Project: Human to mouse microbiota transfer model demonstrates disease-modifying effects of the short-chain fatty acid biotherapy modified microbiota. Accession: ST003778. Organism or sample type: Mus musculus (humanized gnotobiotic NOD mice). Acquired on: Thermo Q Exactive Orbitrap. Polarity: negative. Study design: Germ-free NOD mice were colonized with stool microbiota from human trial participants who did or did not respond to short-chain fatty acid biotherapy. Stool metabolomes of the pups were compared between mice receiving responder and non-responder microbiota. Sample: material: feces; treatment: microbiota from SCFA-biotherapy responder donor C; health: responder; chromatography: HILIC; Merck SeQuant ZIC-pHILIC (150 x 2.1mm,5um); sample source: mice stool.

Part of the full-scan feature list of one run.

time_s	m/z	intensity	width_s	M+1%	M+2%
823	222.019	3.5e5	17	-	-
824	272.089	1.9e6	29	-	-
824	346.055	1.3e6	16	14	-
824	456.173	3.8e5	26	34	-
824	327.131	3.2e5	16	-	-
825	275.089	6.8e5	52	-	-
825	197.012	5.1e5	18	-	-
826	205.035	1.6e6	26	-	-
826	343.060	6.0e5	22	-	-
826	225.060	3.7e5	50	-	-
827	327.087	2.4e6	21	19	-
827	286.105	9.6e5	19	-	-
827	163.040	5.5e5	18	-	-
827	152.035	5.0e5	22	-	-
827	215.023	2.9e5	10	-	-
827	288.081	2.8e5	18	-	-
827	303.054	2.7e5	21	-	-
828	285.060	4.9e5	26	-	-
828	191.067	2.6e5	19	-	-
828	317.099	2.5e5	65	-	-
829	203.103	1.2e6	17	-	-
829	145.050	3.2e5	83	-	-
830	186.052	3.7e5	23	-	-
831	239.115	1.5e6	16	-	-
831	296.076	1.1e6	23	-	-
831	182.057	6.5e5	26	-	-
831	312.119	3.3e5	12	-	-
832	312.122	2.7e5	35	-	-
832	415.181	7.3e5	25	-	-
832	335.094	4.5e5	31	-	-
832	274.081	4.2e5	16	-	-
833	255.070	1.5e6	28	-	-
833	230.013	5.3e5	20	-	-
833	210.077	3.8e5	27	-	-
833	259.065	3.5e5	27	-	-
833	176.044	3.3e5	16	-	-
833	503.160	3.0e5	16	-	-
834	343.125	3.3e5	27	-	-
835	270.109	2.2e6	18	17	-
835	126.530	2.7e5	31	-	-
836	242.114	9.5e5	16	-	-
836	292.091	3.4e5	11	-	-
836	236.077	2.7e5	14	-	-
836	152.064	2.6e5	17	-	-
837	206.997	3.2e5	39	-	-
838	299.136	1.5e6	17	16	14
838	306.138	8.5e5	17	-	-
838	371.158	3.6e5	34	-	-
841	224.067	1.5e6	19	-	-
841	294.083	9.4e5	37	12	-
841	181.071	6.1e5	27	-	-
841	388.184	3.0e5	15	-	-
841	431.167	2.7e5	43	-	-
841	216.034	2.6e5	15	-	-
842	333.028	1.4e6	19	-	-
842	313.056	4.2e5	32	-	-
843	222.098	6.6e5	24	-	-
843	223.025	5.3e5	17	-	-
843	171.006	3.8e5	16	-	-
844	94.980	2.2e6	37	-	-
844	318.096	1.2e6	13	-	-
844	185.057	3.7e5	16	-	-
845	176.056	7.0e5	36	-	-
845	277.056	3.6e5	20	-	-
845	234.019	3.0e5	15	-	-
845	192.992	2.7e5	17	-	-
845	161.999	2.6e5	18	-	-
846	336.073	4.2e5	39	-	-
846	264.054	4.1e5	27	-	-
847	190.051	4.7e5	22	-	-
847	391.136	4.7e5	20	-	-
847	472.158	2.9e5	18	-	-
848	237.061	7.1e5	52	-	-
849	294.064	2.7e5	33	-	-
850	231.098	7.4e5	21	-	-
850	231.051	6.8e5	69	-	-
850	261.109	4.4e5	47	-	-
851	295.129	9.8e5	15	14	-
851	424.183	4.6e5	20	-	-
851	379.105	3.7e5	25	-	-
851	285.074	3.1e5	25	-	-
852	306.091	3.7e5	34	-	-
853	251.140	6.2e5	14	-	-
853	203.056	5.9e5	45	-	-
853	335.146	5.8e5	19	-	-
853	364.125	5.8e5	16	-	-
853	329.030	5.3e5	14	-	-
853	399.150	3.4e5	32	-	-
853	355.114	2.8e5	14	-	-
853	281.125	1.2e6	17	-	-
853	219.051	1.1e6	28	-	-
853	157.014	7.1e5	37	-	-
853	311.122	6.6e5	16	-	-
853	341.134	5.1e5	33	-	-
853	158.046	3.2e5	27	-	-
853	87.009	2.9e5	43	-	-
854	288.120	1.1e6	17	19	-
854	314.086	5.3e5	22	-	-
854	215.067	4.0e5	26	-	-
855	392.194	7.0e5	18	-	-
855	250.038	3.0e5	31	-	-
855	262.039	3.0e5	49	-	-
855	178.072	2.6e5	16	-	-
855	404.130	2.6e5	29	-	-
856	305.087	2.6e6	38	-	-
856	207.992	4.3e5	15	-	-
856	488.308	4.1e5	19	-	-
856	209.066	3.9e5	46	-	-
856	164.011	3.7e5	15	-	-
857	96.970	1.7e6	20	-	-
857	509.093	7.7e5	24	-	-
857	250.093	7.0e5	43	-	-
857	378.170	3.5e5	25	-	-
857	342.082	2.8e5	16	-	-
858	269.114	7.8e5	19	-	-
858	319.114	7.6e5	21	22	-
858	489.302	4.6e5	141	-	-
858	171.030	4.1e5	26	-	-
858	276.128	3.5e5	16	-	-
858	230.028	3.1e5	21	-	-
859	218.067	2.3e6	53	-	-
859	357.142	4.0e5	12	-	-
859	267.135	3.8e5	16	-	-
859	275.109	2.7e5	35	-	-
860	377.167	1.7e6	17	-	-
860	320.044	1.6e6	23	-	-
860	206.057	1.2e6	31	-	-
860	144.066	9.3e5	32	-	-
860	98.967	7.2e5	19	-	-
860	208.020	6.5e5	43	-	-
860	237.124	3.7e5	20	-	-
860	289.051	2.8e5	18	-	-
860	510.095	2.7e5	15	-	-
861	315.082	7.9e5	12	-	-
861	293.100	5.0e5	16	-	-
861	237.007	4.6e5	18	-	-
861	428.166	3.6e5	26	-	-
861	182.993	3.4e5	19	-	-
862	316.115	1.1e6	42	-	-
862	85.029	7.2e5	20	-	-
862	146.066	4.6e5	8	-	-
862	146.030	4.1e5	5	-	-
862	464.214	3.9e5	16	-	-
862	154.998	3.0e5	49	-	-
863	146.026	5.0e5	12	-	-
863	175.061	4.7e5	42	-	-
863	323.056	3.3e5	25	-	-
863	382.197	2.9e5	26	-	-
863	271.094	2.6e5	35	-	-
864	196.028	2.7e6	25	-	-
864	274.104	2.3e6	26	-	-
864	258.071	1.9e6	24	-	-
864	202.072	1.0e6	21	-	-
864	194.032	5.8e5	17	-	-
864	328.088	5.2e5	15	-	-
864	216.034	4.1e5	17	-	-
864	254.078	2.8e5	25	-	-
864	244.014	2.6e5	23	-	-
864	286.059	7.6e5	29	-	-
864	138.067	3.3e5	16	-	-
865	256.094	1.3e6	25	-	-
865	174.077	7.1e5	42	-	-
865	332.146	6.1e5	18	-	-
865	274.128	5.8e5	22	-	-
865	182.057	5.3e5	17	-	-
865	216.073	4.3e5	19	-	-
865	172.061	4.3e5	35	-	-
865	342.112	3.2e5	22	-	-
865	126.056	2.7e5	47	-	-
866	198.040	8.2e5	17	-	-
866	261.061	4.3e5	63	-	-
866	87.008	3.7e5	26	-	-
866	259.071	3.1e5	22	-	-
866	277.140	2.9e5	21	-	-
867	201.124	3.5e5	19	-	-
868	341.108	2.1e6	72	-	-
868	107.522	1.4e6	17	-	-
868	267.029	4.5e5	37	-	-
868	236.034	2.6e5	15	-	-
868	157.062	2.5e5	24	-	-
869	118.051	2.5e6	18	-	-
869	260.077	1.4e6	68	-	-
869	255.051	1.3e6	36	10	-
869	170.046	6.8e5	32	-	-
869	299.078	3.3e5	11	-	-
870	165.019	2.7e6	23	-	-
870	311.055	1.1e6	58	-	-
870	121.029	5.6e5	25	-	-
870	249.097	5.3e5	37	-	-
870	390.075	4.9e5	19	35	-
870	315.070	2.9e5	13	-	-
870	414.161	2.7e5	19	-	-
871	286.106	6.8e5	49	-	-
871	173.045	5.3e5	53	-	-
871	242.078	3.6e5	16	-	-
872	243.062	5.3e5	44	-	-
872	206.067	4.0e5	27	-	-
872	452.140	3.8e5	30	-	-
872	187.025	3.2e5	26	-	-
872	167.035	2.8e5	44	-	-
